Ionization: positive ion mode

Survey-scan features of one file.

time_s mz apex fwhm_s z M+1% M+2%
815 965.510 8.1e1 4 - - -
815 140.993 3.8e1 9 - - -
815 145.952 2.3e1 7 - - -
816 184.979 5.4e1 9 - - -
816 223.982 2.7e1 3 - - -
816 157.077 1.9e1 10 - - -
817 241.885 2.0e1 5 - - -
817 443.331 3.3e1 7 - - -
817 141.983 3.1e1 5 - - -
818 337.259 2.4e1 6 - - -
818 113.014 3.1e1 10 - - -
819 142.987 1.9e1 5 - - -
819 241.880 1.9e1 4 - - -
820 113.963 1.9e1 5 - - -
820 140.989 4.2e1 4 - - -
820 101.067 2.4e1 9 - - -
820 511.197 2.3e1 5 - - -
820 142.983 1.7e1 4 - - -
820 535.268 1.6e1 3 - - -
821 489.215 2.0e1 3 - - -
821 457.217 2.0e1 5 - - -
822 270.096 2.3e1 4 - - -
822 140.955 1.7e1 2 - - -
822 139.985 7.3e1 61 - - -
822 165.983 2.6e1 8 - - -
822 284.903 1.8e1 4 - - -
824 277.210 3.0e1 3 - - -
824 157.081 1.9e1 6 - - -
825 607.242 3.6e1 5 - - -
825 110.015 2.6e1 50 - - -
825 100.007 2.2e1 20 - - -
826 336.318 6.3e1 7 - - -
826 184.982 5.5e1 8 - - -
827 143.957 5.8e1 19 - - -
827 186.968 3.5e1 3 - - -
827 154.966 2.0e1 4 - - -
827 137.960 1.4e1 6 - - -
828 141.950 2.0e1 5 - - -
828 141.981 4.1e1 8 - - -
829 115.963 2.8e1 23 - - -
829 417.231 1.8e1 6 - - -
829 165.988 1.5e1 3 - - -
829 286.901 1.2e1 4 - - -
829 517.365 2.7e1 3 - - -
829 457.219 1.3e1 5 - - -
830 524.355 5.8e1 4 - - -
830 113.961 2.4e1 7 - - -
830 101.507 1.6e1 15 - - -
830 473.336 5.5e1 3 - - -
830 280.258 4.8e1 4 - - -
830 468.360 1.3e1 5 - - -
831 243.878 4.8e1 14 - - -
831 795.515 1.3e1 5 - - -
831 430.316 1.6e1 6 - - -
832 429.304 6.5e1 4 - - -
832 158.956 2.0e1 12 - - -
832 408.351 1.3e1 4 - - -
833 341.260 5.2e1 5 - - -
833 101.067 2.2e1 11 - - -
833 399.299 2.3e1 5 - - -
833 165.988 1.6e1 4 - - -
834 143.954 6.1e1 8 - - -
834 142.985 1.9e1 8 - - -
834 707.475 1.6e1 3 - - -
834 182.960 5.0e1 20 - - -
834 154.959 1.5e1 8 - - -
834 297.230 1.4e1 4 - - -
835 112.513 3.2e1 36 - - -
835 145.954 2.9e1 7 - - -
835 100.011 1.7e1 5 - - -
836 449.361 1.3e1 5 - - -
836 550.527 1.2e1 2 - - -
837 355.274 1.5e1 4 - - -
837 143.957 6.2e1 48 - - -
837 417.215 1.2e1 4 - - -
838 443.323 1.4e1 4 - - -
838 564.527 1.4e1 3 1 37 -
839 466.431 1.2e1 4 - - -
840 113.011 3.9e1 39 - - -
840 140.990 4.7e1 16 - - -
840 117.959 1.4e1 5 - - -
841 536.511 1.5e1 4 - - -
841 619.426 1.7e1 4 - - -
841 256.906 1.3e1 4 - - -
842 245.872 2.2e1 7 - - -
842 138.973 1.8e1 5 - - -
842 512.523 1.3e1 4 - - -
842 165.983 2.1e1 17 - - -
842 602.546 1.5e1 4 - - -
842 594.566 1.2e1 4 - - -
843 184.983 6.8e1 14 - - -
843 112.515 3.0e1 5 - - -
843 113.957 1.5e1 4 - - -
843 223.981 2.9e1 6 - - -
843 478.425 1.5e1 4 - - -
844 101.065 2.5e1 4 - - -
844 487.351 2.1e1 3 - - -
844 524.496 1.7e1 4 - - -
844 575.397 1.4e1 3 - - -
845 182.962 4.2e1 3 - - -
845 576.517 1.3e1 6 - - -
845 186.974 3.7e1 9 - - -
846 485.098 5.5e1 4 - - -
846 137.957 1.9e1 7 - - -
846 114.016 1.2e1 5 - - -
846 399.297 2.3e1 6 - - -
846 480.432 1.7e1 6 - - -
847 751.504 1.5e1 6 - - -
847 113.965 1.7e1 5 - - -
847 101.502 1.6e1 15 - - -
847 311.249 1.4e1 7 - - -
848 115.963 2.6e1 13 - - -
849 443.318 2.7e1 4 - - -
849 138.971 1.2e1 4 - - -
849 374.305 4.6e1 4 - - -
849 157.080 2.4e1 21 - - -
849 588.518 1.2e1 5 - - -
850 261.218 4.2e1 5 1 28 -
850 339.147 3.0e1 3 - - -
850 565.541 1.3e1 4 - - -
850 157.078 2.8e1 5 - - -
850 610.348 2.1e1 3 - - -
851 112.513 3.6e1 14 - - -
851 596.592 1.4e1 4 - - -
851 466.430 1.6e1 6 - - -
852 141.954 2.8e1 4 - - -
852 538.518 1.3e1 5 - - -
852 442.425 1.2e1 2 - - -
852 115.960 2.5e1 11 - - -
852 613.184 1.4e1 3 - - -
853 284.905 2.4e1 9 - - -
853 241.880 2.2e1 4 - - -
853 138.968 1.5e1 5 - - -
854 526.430 2.0e1 3 - - -
854 144.979 1.9e1 15 - - -
854 101.506 1.6e1 5 - - -
854 552.524 2.8e1 3 - - -
854 504.436 1.3e1 3 - - -
855 452.414 1.7e1 4 - - -
855 443.324 1.5e1 5 - - -
855 142.982 1.5e1 6 - - -
855 110.015 2.7e1 16 - - -
855 399.302 1.7e1 6 - - -
856 245.879 2.2e1 3 - - -
856 182.958 4.7e1 6 - - -
856 548.510 1.5e1 3 - - -
856 610.607 1.3e1 5 - - -
857 538.518 1.5e1 6 - - -
857 100.009 1.8e1 27 - - -
858 594.584 2.6e1 5 - - -
858 566.548 2.3e1 7 - - -
858 312.247 1.8e1 5 - - -
858 494.464 1.9e1 6 - - -
858 582.583 1.6e1 4 - - -
858 468.442 1.4e1 5 - - -
859 157.082 2.6e1 9 - - -
859 646.603 1.4e1 5 - - -
859 618.583 1.4e1 5 - - -
860 140.990 3.7e1 4 - - -
860 633.392 1.7e1 4 - - -
860 490.424 1.7e1 5 - - -
860 478.435 1.7e1 8 - - -
860 141.948 1.7e1 6 - - -
861 531.384 2.6e1 8 - - -
861 286.897 1.2e1 6 - - -
861 438.393 1.2e1 6 - - -
861 466.420 2.2e1 6 - - -
861 144.983 1.4e1 3 - - -
862 443.320 3.2e1 7 - - -
862 492.442 2.6e1 8 - - -
862 506.457 2.3e1 4 - - -
862 608.613 2.0e1 9 - - -
863 620.607 1.5e1 2 - - -
863 567.549 1.4e1 6 - - -
863 117.958 1.3e1 4 - - -
864 270.591 2.4e1 7 - - -
865 443.326 4.6e1 4 - - -
865 480.446 3.0e1 5 - - -
865 440.404 1.2e1 6 - - -
865 476.416 1.2e1 5 - - -
865 527.225 4.6e1 15 - - -
865 312.256 3.8e1 3 - - -
865 113.012 3.2e1 15 - - -
865 490.434 1.5e1 7 - - -
866 141.979 4.3e1 19 - - -
866 538.527 2.4e1 5 - - -
866 580.579 1.8e1 3 - - -
866 594.574 1.6e1 5 - - -
866 526.519 1.5e1 5 - - -
866 582.583 1.4e1 4 - - -
866 554.563 1.8e1 4 - - -
866 528.221 1.3e1 3 - - -
867 540.175 4.5e1 4 - - -
867 483.259 4.8e1 15 - - -
867 454.425 1.7e1 3 - - -
867 165.984 1.5e1 10 - - -
867 545.350 1.4e1 3 - - -
868 145.953 2.6e1 3 - - -
868 223.987 2.6e1 6 - - -
868 650.627 1.7e1 3 - - -
